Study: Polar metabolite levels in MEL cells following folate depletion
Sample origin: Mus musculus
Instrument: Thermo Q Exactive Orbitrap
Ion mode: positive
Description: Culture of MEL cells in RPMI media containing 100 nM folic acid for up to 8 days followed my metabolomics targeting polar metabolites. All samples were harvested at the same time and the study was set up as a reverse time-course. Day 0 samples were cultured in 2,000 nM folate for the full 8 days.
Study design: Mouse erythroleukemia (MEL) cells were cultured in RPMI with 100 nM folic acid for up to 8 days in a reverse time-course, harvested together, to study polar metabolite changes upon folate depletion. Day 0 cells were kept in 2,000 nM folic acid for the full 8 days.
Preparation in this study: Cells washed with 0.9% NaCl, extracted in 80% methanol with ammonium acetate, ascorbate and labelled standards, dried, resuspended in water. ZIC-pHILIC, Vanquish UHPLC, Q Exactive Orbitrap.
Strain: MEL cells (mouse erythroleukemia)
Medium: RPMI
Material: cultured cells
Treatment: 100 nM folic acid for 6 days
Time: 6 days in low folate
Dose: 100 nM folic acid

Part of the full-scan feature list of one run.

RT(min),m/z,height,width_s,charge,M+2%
13.64,186.196,1.3e5,342,-,-
13.64,171.185,1.2e5,43,-,-
13.64,991.804,1.1e5,13,-,-
13.64,835.415,8.3e4,10,-,-
13.64,257.153,7.8e4,6,-,-
13.64,256.101,5.5e4,37,-,-
13.69,835.311,1.9e5,22,-,-
13.69,835.153,1.2e5,12,-,-
13.69,793.395,9.1e4,6,-,-
13.69,881.937,9.0e4,7,-,-
13.69,793.792,7.0e4,7,-,-
13.71,991.992,8.7e4,9,-,-
13.71,755.707,6.0e4,6,-,-
13.74,218.186,4.7e5,58,-,-
13.74,933.404,2.2e5,16,-,-
13.74,154.124,2.1e5,18,-,-
13.74,793.444,1.7e5,13,-,-
13.74,933.521,1.6e5,13,-,-
13.74,881.495,1.0e5,10,-,-
13.74,129.102,8.3e4,22,-,-
13.74,952.630,7.8e4,12,-,-
13.74,539.993,7.4e4,16,-,-
13.74,952.516,7.1e4,7,-,-
13.74,199.091,6.8e4,16,-,-
13.74,358.201,5.9e4,21,-,-
13.74,233.915,5.8e4,27,-,-
13.76,793.644,8.2e4,12,-,-
13.76,149.013,6.7e4,54,-,-
13.76,177.109,5.8e4,16,-,-
13.76,154.130,5.3e4,18,-,-
13.79,128.071,1.9e5,24,-,-
13.79,84.081,1.4e5,19,-,-
13.79,90.095,1.1e5,16,-,-
13.79,169.094,6.8e4,13,-,-
13.79,857.872,6.2e4,6,-,-
13.79,135.088,5.4e4,15,-,-
13.81,755.853,1.2e5,7,-,-
13.81,191.077,8.9e4,18,-,-
13.81,217.191,8.0e4,184,-,-
13.84,933.286,1.6e5,18,-,-
13.84,145.985,5.9e4,93,-,-
13.86,835.258,1.8e5,6,-,-
13.86,835.205,1.4e5,6,-,-
13.86,835.361,1.2e5,9,-,-
13.86,991.553,9.2e4,7,-,-
13.86,245.222,5.3e4,182,-,-
13.89,145.170,5.3e4,55,-,-
13.91,933.582,1.0e5,10,-,-
13.94,536.008,5.6e4,18,-,-
13.96,933.404,6.3e4,6,-,-
14.01,198.001,6.5e4,102,-,-
14.04,184.181,4.0e5,339,-,-
14.04,881.774,7.2e4,6,-,-
14.06,162.929,9.4e4,58,-,-
14.06,144.927,7.4e4,63,-,-
14.09,715.060,1.6e5,7,-,-
14.11,933.400,8.7e4,7,-,-
14.11,197.017,7.7e4,60,-,-
14.13,558.002,5.1e4,18,-,-
14.21,175.110,5.3e5,19,-,-
14.21,70.065,3.3e5,9,-,-
14.21,779.972,1.0e5,7,-,-
14.21,933.521,8.9e4,6,-,-
14.23,253.096,7.5e4,23,-,-
14.26,175.179,1.4e5,7,-,-
14.26,91.743,7.0e4,12,-,-
14.26,117.139,5.8e4,21,-,-
14.28,129.113,2.9e5,19,-,-
14.28,175.107,1.9e5,19,-,-
14.28,131.101,1.5e5,22,-,-
14.28,175.196,1.3e5,10,-,-
14.28,558.986,9.4e4,15,-,-
14.28,247.176,8.5e4,16,-,-
14.28,325.047,6.0e4,4,-,-
14.28,253.058,5.8e4,3,-,-
14.28,259.075,5.5e4,7,-,-
14.31,219.083,3.8e5,23,-,-
14.31,175.057,2.2e5,25,-,-
14.31,174.088,2.0e5,25,-,-
14.31,359.238,1.8e5,13,-,-
14.31,213.075,1.6e5,19,-,-
14.31,241.065,7.9e4,15,-,-
14.31,179.091,6.5e4,9,-,-
14.31,155.990,5.8e4,6,-,-
14.31,409.158,5.2e4,4,-,-
14.33,371.212,4.2e5,13,-,-
14.33,779.517,3.2e5,9,-,-
14.33,175.042,1.3e5,28,-,-
14.33,254.175,6.6e4,6,-,-
14.33,545.325,5.4e4,7,-,-
14.33,428.250,5.3e4,10,-,-
14.35,112.087,5.8e5,22,-,-
14.35,219.109,4.8e5,22,-,-
14.35,138.105,4.3e5,22,-,-
14.35,145.108,3.1e5,25,-,-
14.35,136.103,1.4e5,19,-,-
14.35,157.109,1.2e5,18,-,-
14.35,114.055,1.0e5,23,-,-
14.35,73.063,6.9e4,10,-,-
14.35,371.200,5.8e4,10,-,-
14.35,300.645,5.8e4,4,-,-
14.35,317.059,5.1e4,4,-,-
14.38,158.092,4.5e5,26,-,-
14.38,386.206,4.4e5,15,1,-
14.38,173.103,3.4e5,23,-,-
14.38,350.234,1.5e5,13,-,-
14.38,128.082,1.0e5,19,-,-
14.38,580.956,8.0e4,9,-,-
14.38,391.052,7.7e4,20,-,-
14.38,415.176,6.1e4,16,-,-
14.38,381.221,6.0e4,12,-,-
14.38,128.071,5.5e4,6,-,-
14.40,116.071,2.9e5,31,-,-
14.40,254.092,1.9e5,21,-,-
14.40,393.194,1.3e5,15,-,-
14.40,292.197,1.1e5,12,-,-
14.40,156.150,8.0e4,341,-,-
14.40,185.119,8.0e4,24,-,-
14.40,437.345,6.3e4,95,-,-
14.40,155.107,6.1e4,10,-,-
14.40,116.107,5.4e4,12,-,-
14.43,714.476,2.4e5,9,-,-
14.43,428.036,1.7e5,16,1,-
14.43,238.115,1.3e5,23,-,-
14.43,228.232,9.9e4,12,-,-
14.43,177.119,9.7e4,25,-,-
14.43,235.056,8.0e4,10,-,-
14.43,372.216,6.2e4,13,-,-
14.45,175.127,7.6e5,23,-,-
14.45,184.124,5.5e5,23,-,-
14.45,146.092,2.0e5,28,-,-
14.45,184.130,1.5e5,25,-,-
14.45,148.108,1.3e5,23,-,-
14.45,207.109,9.0e4,25,-,-
14.45,91.743,7.6e4,15,-,-
14.45,176.197,6.6e4,7,-,-
14.45,227.175,6.5e4,13,-,-
14.45,237.081,5.5e4,7,-,-
14.45,200.128,5.1e4,7,-,-
14.48,140.126,1.1e5,339,-,-
14.48,112.112,8.7e4,29,-,-
14.48,198.112,6.2e4,261,-,-
14.48,188.176,5.7e4,15,-,-
14.50,714.643,2.3e5,15,-,-
14.50,241.154,7.4e4,224,-,-
14.53,90.091,8.9e4,272,-,-
14.55,714.975,1.3e5,13,-,-
14.55,230.139,5.5e4,15,-,-
14.55,128.071,5.1e4,6,-,-
14.58,175.127,4.1e5,12,-,-
14.60,991.676,6.3e4,6,-,-
14.60,254.175,5.6e4,33,-,-
14.62,148.097,6.5e4,272,-,-
14.62,145.170,5.4e4,263,-,-
14.65,252.163,2.1e5,24,-,-
14.65,779.519,1.2e5,12,-,-
14.65,175.058,9.5e4,7,-,-
14.65,714.390,9.4e4,6,-,-
14.65,245.222,8.0e4,57,-,-
14.65,285.199,7.4e4,19,-,-
14.65,188.176,5.7e4,66,-,-
14.65,933.404,5.4e4,6,-,-
14.65,240.142,5.3e4,253,-,-
14.65,175.194,5.3e4,6,-,-
14.67,714.559,2.9e5,10,-,-
14.67,714.476,2.0e5,10,-,-
14.67,247.165,1.0e5,51,-,-
14.67,708.800,6.2e4,6,-,-
14.72,779.426,7.8e4,6,-,-
14.75,252.664,5.6e4,10,-,-
14.75,200.128,5.4e4,182,-,-
14.80,154.044,3.0e5,532,-,-
14.80,779.609,1.7e5,4,-,-
14.80,237.196,5.3e4,246,-,-
14.82,159.149,2.5e5,334,-,-
14.87,175.112,7.5e4,12,-,-
14.87,175.127,6.1e4,18,-,-
14.90,120.102,6.5e4,182,-,-
14.92,339.264,3.1e5,511,-,-
14.92,156.077,8.5e4,185,-,-
14.97,779.699,7.9e4,5,-,-
14.97,212.164,5.2e4,211,-,-
15.12,217.191,9.2e4,242,-,-
15.12,714.893,7.1e4,11,-,-
15.15,153.051,5.4e4,261,-,-
15.17,158.118,5.9e4,263,-,-
15.17,247.093,5.3e4,66,-,-
15.17,185.184,5.3e4,247,-,-
15.20,714.725,8.3e4,9,-,-
15.32,340.268,6.6e4,238,-,-
15.35,182.165,1.8e5,321,-,-
15.37,714.726,6.1e4,6,-,-
15.43,210.196,2.0e5,327,-,-
15.48,714.643,6.6e4,18,-,-
15.50,257.933,6.3e4,14,-,-
15.53,714.893,5.6e4,14,-,-
15.55,714.810,8.7e4,12,-,-
15.60,164.067,7.8e4,243,-,-
15.65,257.153,8.3e4,8,-,-
15.78,116.045,6.3e4,45,-,-
16.18,176.139,7.2e4,71,-,-
16.20,210.100,5.1e4,54,-,-
16.41,270.148,6.1e4,56,-,-
16.73,287.244,6.5e4,53,-,-
16.93,150.112,9.2e4,515,-,-
17.01,159.168,8.1e4,112,-,-
17.24,258.110,8.8e4,3,-,-
17.41,257.153,7.6e4,34,-,-
17.46,136.022,5.4e4,262,-,-
17.54,257.967,5.4e4,110,-,-
17.54,74.060,5.2e4,252,-,-
17.66,163.133,5.3e4,249,-,-
17.71,258.110,9.3e4,5,-,-
17.79,346.982,6.6e4,168,1,-
17.82,152.047,7.6e5,6,-,-
17.82,185.165,6.7e4,312,-,-
17.84,351.937,1.1e5,139,-,-
17.84,233.967,8.8e4,156,-,-
17.94,250.994,5.5e4,79,-,-
18.04,198.001,1.4e5,198,-,-
18.04,128.071,6.2e4,252,-,-
18.17,102.013,9.3e4,151,-,-
18.22,273.960,1.0e5,118,-,-
18.34,374.903,1.2e5,125,-,-
18.44,174.001,8.9e4,137,-,-
18.49,125.071,1.3e5,531,-,-
18.49,144.138,8.8e4,276,-,-
18.52,143.040,6.2e5,178,1,-
18.52,143.154,2.2e5,347,-,-
18.52,157.134,1.9e5,268,-,-
18.52,197.017,1.9e5,163,-,-
18.52,119.040,1.1e5,130,-,-
18.52,181.939,1.1e5,26,1,36
18.52,120.024,8.8e4,131,-,-
18.52,155.990,8.0e4,160,-,-
18.52,126.055,7.7e4,271,-,-
18.52,145.019,6.3e4,105,-,-
18.52,221.017,5.8e4,229,-,-
18.54,297.960,6.2e4,118,-,-
18.57,296.926,1.1e5,44,-,-
18.62,89.107,2.0e5,77,-,-
18.62,219.983,5.3e4,74,-,-
18.62,362.898,5.9e4,14,-,-
18.65,218.949,8.1e4,24,-,-
18.70,147.168,2.8e5,331,-,-
18.77,263.146,7.4e4,17,-,-
18.77,96.957,6.0e4,28,-,-
18.82,140.971,6.0e5,22,-,-
18.82,128.992,1.1e5,6,-,-
18.82,250.051,7.4e4,7,-,-
18.82,120.972,6.8e4,19,-,-
18.84,206.943,2.5e5,21,-,-
18.84,116.107,8.3e4,218,-,-
18.84,250.933,5.5e4,6,-,-
18.87,87.092,1.0e5,139,-,-
18.87,184.920,9.4e4,13,-,-
18.87,215.223,7.1e4,61,-,-
18.87,282.221,6.1e4,6,-,-
18.87,127.087,5.9e4,184,-,-
18.89,180.964,3.6e5,11,-,-
18.89,162.929,2.8e5,20,-,-
18.89,937.775,1.7e5,6,-,-
18.89,128.904,1.6e5,9,-,-
18.89,168.953,1.1e5,7,-,-
18.90,308.885,2.1e5,15,-,-
18.91,268.893,2.7e5,25,-,-
18.91,226.936,1.9e5,16,-,-
18.91,129.001,1.8e5,4,-,-
18.91,582.272,1.2e5,19,-,-
18.91,480.821,9.8e4,14,-,-
18.91,136.950,9.8e4,23,-,-
18.91,166.975,7.8e4,9,-,-
18.94,128.913,2.9e5,4,-,-
18.94,378.879,2.6e5,13,-,-
18.94,444.851,2.0e5,38,-,-
18.94,252.025,7.3e4,6,-,-
18.94,292.920,5.1e4,7,-,-
18.96,140.068,1.5e5,11,-,-
18.96,531.815,1.1e5,6,-,-
18.96,274.889,1.0e5,3,-,-
18.96,319.895,7.4e4,6,-,-
18.96,275.033,7.0e4,3,-,-
18.96,433.882,6.7e4,6,-,-
18.96,334.865,6.3e4,14,-,-
18.96,272.915,6.3e4,3,-,-
18.99,129.002,2.3e5,7,-,-
18.99,186.944,1.8e5,23,-,-
18.99,250.891,1.3e5,14,-,-
18.99,358.880,1.2e5,12,-,-
18.99,686.831,1.2e5,9,-,-
18.99,613.840,1.1e5,7,-,-
18.99,464.844,8.4e4,6,-,-
18.99,275.062,6.5e4,4,-,-
19.01,128.960,5.8e5,11,-,-
19.01,128.946,4.6e5,14,-,-
19.01,625.787,3.1e5,9,-,-
19.01,312.907,2.8e5,10,-,-
19.01,162.953,1.9e5,20,-,-
19.01,102.055,1.5e5,88,-,-
19.01,919.737,1.1e5,7,-,-
19.01,70.315,9.7e4,9,-,-
19.01,226.904,8.9e4,16,-,-
19.01,526.831,8.8e4,10,-,-
19.01,274.789,8.6e4,4,-,-
19.03,466.856,7.4e5,24,-,-
19.03,234.930,5.2e5,11,-,-
19.03,475.873,2.8e5,20,-,-
19.03,845.276,1.9e5,6,-,-
19.03,624.830,1.8e5,7,-,-
19.03,104.070,1.6e5,7,-,-
19.03,979.766,1.6e5,6,-,-
19.03,253.931,1.5e5,15,-,-
19.03,70.315,1.3e5,27,-,-
19.03,352.899,1.2e5,10,-,-
19.03,418.871,1.2e5,19,-,-
19.03,254.932,1.1e5,4,-,-
19.03,318.919,1.0e5,7,-,-
19.03,79.647,9.8e4,6,-,-
19.03,356.855,8.0e4,10,-,-
19.03,440.828,7.8e4,3,-,-
19.03,332.869,7.6e4,7,-,-
19.03,360.890,6.2e4,6,-,-
19.06,403.885,6.7e5,27,-,-
19.06,234.908,6.7e5,31,-,-
19.06,771.783,6.4e5,23,-,-
19.06,487.867,5.7e5,24,-,-
19.06,274.897,4.0e5,6,-,-
19.06,106.971,3.8e5,27,-,-
19.06,739.813,3.5e5,23,1,-
19.06,128.905,2.9e5,31,-,-
19.06,540.348,2.2e5,3,-,-
19.06,770.812,2.1e5,11,-,-
19.06,510.850,2.1e5,6,-,-
19.06,656.832,1.7e5,10,-,-
19.06,128.969,1.7e5,13,-,-
19.06,128.939,1.6e5,9,-,-
19.06,292.908,1.6e5,42,-,-
19.06,128.937,1.5e5,11,-,-
19.06,550.869,1.5e5,16,-,-
19.06,478.834,1.0e5,6,-,-
19.06,235.015,9.6e4,13,-,-
19.06,467.842,8.4e4,9,-,-
19.06,340.712,7.2e4,7,-,-
19.06,340.899,8.0e4,11,-,-
19.08,234.077,6.4e5,44,-,-
19.08,667.792,5.5e5,24,-,-
19.08,170.950,4.7e5,30,-,-
19.08,382.879,4.6e5,26,-,-
19.08,721.777,2.9e5,13,-,-
19.08,128.940,2.4e5,18,-,-
19.08,500.329,1.9e5,6,-,-
19.08,700.796,1.8e5,13,-,-
19.08,359.921,1.7e5,14,-,-
19.08,531.815,1.4e5,10,-,-
19.08,422.885,1.4e5,24,-,-
19.08,70.753,1.3e5,27,-,-
19.08,611.867,1.3e5,9,-,-
19.08,316.188,1.2e5,7,-,-
19.08,398.872,1.0e5,14,-,-
19.08,400.903,9.2e4,7,-,-
19.08,524.835,9.1e4,11,-,-
19.08,462.878,8.7e4,10,-,-
19.08,401.898,8.0e4,4,-,-
19.08,360.922,7.7e4,7,-,-
19.10,594.802,7.0e5,20,-,-
19.10,477.846,6.0e5,15,-,-
19.10,813.774,5.5e5,23,-,-
19.10,709.783,5.1e5,17,-,-
19.10,625.801,4.8e5,13,-,-
19.10,740.784,4.2e5,27,-,-
19.10,509.850,4.1e5,20,-,-
19.10,531.833,4.0e5,23,-,-
19.10,655.330,3.4e5,21,-,-
19.10,582.339,2.8e5,10,-,-
19.10,84.964,2.4e5,20,-,-
19.10,719.303,2.0e5,9,-,-
19.10,845.776,1.8e5,9,-,-
19.10,759.821,1.4e5,10,-,-
19.10,292.876,1.4e5,23,-,-
19.10,359.896,1.3e5,11,-,-
19.10,340.854,9.5e4,13,-,-
19.10,329.891,9.4e4,4,-,-
19.10,79.646,9.2e4,13,-,-
19.10,495.882,8.2e4,4,-,-
19.13,605.791,7.5e5,18,-,-
19.13,645.810,6.6e5,24,-,-
19.13,729.793,6.0e5,16,-,-
19.13,937.776,5.8e5,20,-,-
19.13,663.847,5.5e5,27,-,-
19.13,948.765,5.5e5,18,-,-
19.13,866.758,5.2e5,24,-,-
19.13,398.884,5.0e5,25,-,-
19.13,926.784,4.7e5,20,-,-
19.13,824.765,4.7e5,21,-,-
19.13,593.831,4.7e5,23,1,-
19.13,959.757,4.4e5,14,-,-
19.13,751.774,4.3e5,17,-,-
19.13,910.722,4.1e5,23,-,-
19.13,835.756,4.0e5,13,-,-
19.13,939.749,3.9e5,21,-,-
